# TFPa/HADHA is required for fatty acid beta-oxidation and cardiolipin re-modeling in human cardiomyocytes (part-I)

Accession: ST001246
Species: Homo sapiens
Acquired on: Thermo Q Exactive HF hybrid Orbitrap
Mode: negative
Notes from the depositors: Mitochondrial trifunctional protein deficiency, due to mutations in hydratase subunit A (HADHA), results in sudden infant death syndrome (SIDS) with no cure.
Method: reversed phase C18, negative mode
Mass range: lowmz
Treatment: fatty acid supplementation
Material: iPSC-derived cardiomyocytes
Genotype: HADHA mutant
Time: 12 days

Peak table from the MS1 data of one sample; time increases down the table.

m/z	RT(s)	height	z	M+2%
118.040	376	4.4e5	-	-
212.100	376	1.3e5	-	-
754.576	377	1.1e6	1	12
794.572	377	9.8e5	-	-
139.006	377	3.1e5	-	-
146.965	377	2.5e5	-	-
662.574	377	2.0e5	-	-
836.537	377	1.8e5	1	-
863.556	377	1.7e5	-	-
882.661	377	1.3e5	-	-
166.032	377	1.2e5	-	-
123.055	377	1.2e5	-	-
676.590	378	1.2e5	1	-
677.537	378	9.8e5	1	-
663.521	378	8.0e5	1	9
841.576	378	2.3e5	-	-
782.591	378	1.5e5	-	-
819.639	378	1.2e5	-	-
171.066	379	1.4e5	-	-
208.350	379	1.3e5	-	-
212.131	379	8.3e5	-	-
878.503	380	6.1e5	1	19
136.890	380	4.9e5	-	-
272.096	380	2.0e5	-	-
339.200	380	1.2e5	-	-
293.176	380	7.8e5	-	-
687.522	380	2.9e5	1	-
114.935	380	2.1e5	-	-
142.040	380	2.0e5	-	-
212.925	380	1.8e5	-	-
135.894	380	1.7e5	-	-
620.563	380	1.6e5	-	-
256.083	380	1.4e5	-	-
860.580	381	9.0e5	1	-
806.630	381	7.1e5	1	7
846.564	381	5.8e5	1	-
804.592	381	5.3e5	1	-
302.089	381	4.3e5	1	-
194.644	381	3.9e5	-	-
701.537	381	3.6e5	-	-
688.589	381	2.4e5	1	-
194.650	381	2.2e5	-	-
286.112	381	2.2e5	-	-
420.323	381	2.0e5	-	-
194.895	381	1.9e5	-	-
211.227	381	1.8e5	-	-
405.304	381	1.6e5	-	-
339.233	381	1.6e5	-	-
702.605	381	1.5e5	1	-
465.326	381	1.4e5	-	-
697.439	381	1.3e5	-	-
792.614	381	3.4e5	1	-
178.061	381	1.7e5	-	-
473.283	381	1.7e5	-	-
379.269	381	1.2e5	-	-
109.039	381	3.5e5	-	-
605.447	382	1.6e5	-	-
304.244	382	1.2e5	-	-
898.656	383	1.0e6	1	19
884.640	383	5.4e5	1	23
648.569	383	1.7e5	1	-
155.893	383	1.4e5	-	-
122.035	383	2.0e5	-	-
114.935	383	1.9e5	-	-
874.613	383	1.4e5	1	-
766.577	383	1.3e5	-	-
924.671	384	2.1e5	1	-
152.389	384	1.9e5	-	-
727.552	384	1.7e5	-	-
563.552	384	1.1e6	1	9
721.542	384	2.3e5	-	-
713.537	384	1.6e5	-	-
127.000	385	9.8e5	-	-
529.463	385	9.2e5	1	10
139.006	385	3.0e5	-	-
832.645	385	1.6e5	1	-
107.024	385	1.7e5	-	-
784.549	385	1.7e5	1	-
121.028	385	1.5e5	-	-
279.233	385	1.3e5	-	-
722.632	385	1.3e5	-	-
156.980	386	4.2e5	-	-
146.965	386	3.6e5	-	-
862.596	386	1.6e5	-	-
698.588	386	1.5e5	1	-
367.244	387	8.5e5	1	34
116.927	387	8.4e5	-	-
394.263	387	4.2e5	1	-
725.606	387	1.8e5	-	-
160.973	387	2.3e5	-	-
102.931	387	2.1e5	-	-
211.227	387	2.1e5	-	-
212.927	387	2.0e5	-	-
325.184	387	1.7e5	-	-
160.979	387	1.2e5	-	-
689.537	387	3.7e5	-	-
120.056	387	3.6e5	-	-
810.565	387	3.6e5	1	-
116.920	387	2.0e5	-	-
786.521	387	1.7e5	1	-
127.000	388	9.0e5	-	-
139.006	388	3.5e5	-	-
119.024	388	2.3e5	-	-
212.128	388	5.7e5	-	-
114.935	389	2.1e5	-	-
158.938	389	1.8e5	-	-
212.056	389	2.6e5	-	-
864.576	389	2.2e5	1	-
135.035	389	1.5e5	-	-
226.090	389	1.2e5	-	-
423.421	390	9.4e5	1	8
878.591	390	3.0e5	1	-
255.073	390	1.7e5	-	-
840.577	390	1.4e5	-	-
134.894	390	6.6e5	-	-
132.019	390	4.5e5	-	-
136.891	390	2.2e5	-	-
688.590	390	1.8e5	-	-
766.577	390	1.7e5	1	-
294.179	390	1.4e5	-	-
731.571	390	1.4e5	-	-
403.307	390	1.2e5	-	-
612.558	391	2.1e5	1	-
626.574	391	2.0e5	1	-
702.604	391	1.8e5	1	-
199.147	391	1.2e5	-	-
115.075	391	1.2e5	-	-
862.656	391	1.2e5	-	-
359.154	391	2.1e5	-	-
619.462	391	1.6e5	-	-
822.603	392	6.2e5	1	15
847.644	392	4.4e5	-	-
940.683	392	1.8e5	-	-
925.665	392	1.2e5	-	-
212.020	392	7.0e5	-	-
304.245	392	1.5e5	-	-
217.923	392	1.3e5	-	-
212.052	393	1.4e5	-	-
171.102	393	1.2e5	-	-
645.511	393	3.2e5	1	-
273.979	393	1.4e5	-	-
659.527	394	3.7e5	1	-
939.680	394	3.2e5	-	-
223.028	394	2.0e5	-	-
171.138	394	1.3e5	-	-
416.284	394	1.2e5	-	-
703.553	394	1.2e6	1	18
689.537	394	9.5e5	1	14
212.017	394	8.0e5	-	-
239.059	394	7.3e5	-	-
677.537	394	6.0e5	1	14
663.521	394	3.5e5	1	-
303.233	394	1.2e5	-	-
313.078	395	3.8e5	1	-
165.040	395	3.6e5	-	-
953.695	395	2.6e5	1	-
830.608	395	1.7e5	1	-
127.000	395	9.5e5	-	-
369.159	395	1.5e5	-	-
212.100	395	1.3e5	-	-
212.045	395	1.2e5	-	-
155.070	395	1.2e5	-	-
832.664	396	7.7e5	1	-
212.015	396	5.7e5	-	-
848.648	396	4.6e5	1	26
913.665	396	1.4e5	-	-
685.542	397	2.6e5	1	-
821.633	397	2.1e5	1	-
671.526	397	2.0e5	1	-
834.624	397	1.3e5	-	-
874.657	397	7.1e5	1	16
769.624	397	6.0e5	1	-
623.574	397	6.0e5	1	-
637.590	397	4.8e5	1	-
640.564	397	2.1e5	1	-
613.545	397	1.7e5	-	-
738.555	397	1.4e5	-	-
132.369	397	1.3e5	-	-
715.553	398	6.9e5	1	-
860.640	398	3.6e5	1	25
132.366	398	2.3e5	-	-
731.577	398	2.0e5	-	-
111.019	398	1.2e5	-	-
212.134	399	5.6e5	-	-
106.040	399	4.7e5	-	-
716.598	399	2.0e5	-	-
565.440	399	1.9e5	-	-
158.938	399	1.8e5	-	-
897.709	399	1.8e5	1	-
743.615	399	1.6e5	-	-
212.928	399	1.4e5	-	-
840.606	399	1.2e5	-	-
116.927	399	7.8e5	-	-
139.006	399	3.0e5	-	-
226.090	399	1.3e5	-	-
740.642	399	1.2e5	-	-
212.129	400	8.0e5	1	-
848.617	400	1.7e5	-	-
208.353	400	1.5e5	-	-
215.897	400	1.5e5	-	-
112.984	401	3.2e5	-	-
822.604	401	2.7e5	1	-
134.035	401	2.4e5	-	-
145.051	401	1.5e5	-	-
717.601	401	1.3e5	1	-
212.131	401	8.1e5	1	-
613.505	401	5.4e5	1	-
900.671	401	2.7e5	1	-
886.655	401	1.6e5	1	-
136.051	401	1.4e5	-	-
481.331	401	1.3e5	-	-
127.000	402	1.2e6	-	-
212.056	402	2.5e5	-	-
603.477	402	2.6e5	1	34
368.247	403	2.5e5	-	-
212.100	403	1.2e5	-	-
640.564	403	4.7e5	-	-
737.552	403	4.6e5	1	-
132.056	403	2.9e5	-	-
220.020	403	1.7e5	-	-
243.953	403	1.6e5	-	-
746.572	404	1.5e5	-	-
212.097	404	1.3e5	-	-
276.992	404	1.2e5	-	-
212.018	405	7.5e5	1	-
109.039	405	3.5e5	-	-
116.927	405	1.1e6	-	-
101.932	405	1.0e6	-	-
637.590	405	9.7e5	1	-
146.965	405	9.3e5	-	-
623.574	405	9.0e5	1	11
629.493	405	9.0e5	1	33
139.006	405	4.6e5	-	-
134.894	405	3.8e5	-	-
613.545	405	3.0e5	1	36
119.946	405	2.7e5	-	-
507.375	405	2.7e5	1	-
641.567	405	1.8e5	-	-
830.546	405	1.6e5	-	-
117.927	405	1.6e5	-	-
269.249	405	1.5e5	-	-
311.169	405	1.5e5	-	-
854.591	405	1.4e5	-	-
276.875	405	1.3e5	-	-
236.971	405	1.3e5	-	-
212.133	406	6.6e5	-	-
729.569	406	4.6e5	1	-
706.527	406	3.7e5	1	28
160.973	406	3.7e5	-	-
102.931	406	3.0e5	-	-
303.233	406	2.4e5	-	-
383.175	406	2.3e5	-	-
359.153	406	2.2e5	-	-
434.338	406	2.1e5	-	-
577.415	406	2.0e5	1	-
285.223	406	1.8e5	-	-
840.576	406	1.8e5	1	-
465.326	406	1.3e5	-	-
715.553	406	3.1e5	1	-
563.400	406	1.5e5	-	-
136.891	406	1.3e5	-	-
212.047	407	1.2e5	-	-
212.128	407	5.5e5	-	-
859.693	407	4.1e5	1	20
130.040	407	3.7e5	-	-
473.283	407	1.5e5	-	-
798.603	408	1.1e6	1	-
596.563	408	8.9e5	1	5
610.579	408	7.7e5	1	12
873.709	408	7.5e5	1	-
847.648	408	5.8e5	1	16
862.596	408	3.4e5	1	-
848.580	408	2.2e5	1	-
805.625	408	1.2e5	-	-
968.652	408	8.5e5	1	31
808.668	408	5.2e5	-	-
936.678	408	2.3e5	1	-
950.692	408	1.9e5	-	-
741.569	408	1.6e5	1	-
215.899	408	1.4e5	-	-
800.610	409	1.8e5	-	-
212.131	410	7.9e5	1	-
809.671	410	2.5e5	-	-
655.510	410	2.2e5	1	50
778.567	410	2.1e5	1	-
273.979	410	1.2e5	-	-
847.692	410	1.2e5	-	-
752.552	410	7.1e5	1	21
678.605	410	4.8e5	1	-
806.608	410	4.2e5	1	-
828.658	410	4.2e5	1	9
157.051	410	2.2e5	-	-
592.567	410	1.8e5	-	-
838.556	410	1.8e5	1	-
628.545	411	1.0e6	1	33
842.674	411	1.0e6	1	-
818.630	411	8.6e5	1	43
664.589	411	5.5e5	1	13
654.562	411	2.5e5	-	-
942.635	411	2.4e5	1	-
782.652	411	1.5e5	-	-
379.280	411	1.3e5	-	-
211.227	411	2.1e5	-	-
208.350	411	1.4e5	-	-
212.021	411	6.0e5	-	-
212.927	412	2.1e5	-	-
612.550	412	4.6e5	1	35
822.603	412	2.5e5	1	-
640.577	412	2.4e5	-	-
437.436	412	1.9e5	-	-
871.697	412	1.3e5	-	-
139.006	413	3.4e5	-	-
824.619	413	2.8e5	1	-
736.557	413	1.8e5	1	-
212.134	413	6.2e5	-	-
212.018	414	7.5e5	-	-
645.603	414	1.3e5	-	-
782.608	415	6.1e5	1	15
212.128	415	5.4e5	-	-
527.447	415	4.1e5	1	-
664.589	415	2.3e5	-	-
644.599	415	1.9e5	-	-
872.640	415	1.7e5	-	-
860.696	415	1.3e5	-	-
845.678	416	1.2e5	1	-
654.561	416	3.3e5	-	-
158.938	416	2.1e5	-	-
778.568	416	1.7e5	1	-
116.928	418	9.8e5	-	-
706.572	418	2.0e5	-	-
146.965	418	9.6e5	-	-
806.610	418	3.7e5	1	23
243.953	418	2.8e5	-	-
508.350	418	1.2e5	-	-
395.266	419	1.3e5	-	-
116.920	420	2.5e5	-	-
825.622	420	1.3e5	-	-
212.052	421	1.3e5	-	-
119.946	421	2.7e5	-	-
116.971	421	2.1e5	-	-
276.992	421	1.4e5	-	-
160.979	421	1.3e5	-	-
253.217	421	1.2e5	-	-
687.558	422	4.6e5	1	-
824.619	422	2.4e5	-	-
673.542	422	2.3e5	-	-
188.971	422	1.2e5	-	-
313.078	423	2.6e5	-	-
223.028	423	1.4e5	-	-
690.605	424	5.0e5	1	-
691.554	424	4.7e5	1	-
239.059	424	3.2e5	-	-
730.577	424	2.5e5	-	-
165.040	424	1.7e5	-	-
838.597	424	1.4e5	-	-
704.621	424	5.3e5	1	18
591.584	425	1.0e6	1	-
757.596	425	8.8e5	-	-
705.569	425	8.1e5	1	-
749.573	425	2.3e5	1	-
708.598	425	1.6e5	-	-
709.520	425	1.5e5	1	-
215.900	425	1.2e5	-	-
676.601	425	1.2e5	-	-
814.552	425	1.1e5	1	-
212.015	426	5.9e5	-	-
832.623	426	5.8e5	1	-
700.602	426	2.8e5	-	-
724.647	426	2.7e5	1	-
758.599	426	2.5e5	-	-
379.279	426	1.3e5	-	-
841.574	426	1.2e5	-	-
710.632	426	1.4e5	1	-
370.244	426	1.2e5	-	-
212.059	427	4.2e5	-	-
727.622	427	1.7e5	1	-
212.128	428	4.7e5	-	-
717.569	428	3.0e5	-	-
701.606	428	1.6e5	-	-
212.019	428	7.6e5	1	-
782.608	428	5.6e5	1	14
112.984	428	4.8e5	-	-
212.927	428	1.8e5	-	-
211.227	428	1.8e5	-	-
702.602	428	1.3e5	-	-
825.616	428	1.3e5	-	-
159.978	429	3.5e5	-	-
158.938	429	2.2e5	-	-
117.927	429	1.8e5	-	-
668.576	429	1.8e5	1	21
806.606	429	1.3e5	1	-
212.097	430	1.4e5	-	-
212.047	430	1.3e5	-	-
899.724	431	5.6e5	1	13
139.006	431	3.2e5	-	-
885.707	431	2.8e5	1	11
117.045	431	1.5e5	-	-
420.323	431	1.3e5	-	-
212.016	431	7.5e5	-	-
114.935	431	2.3e5	-	-
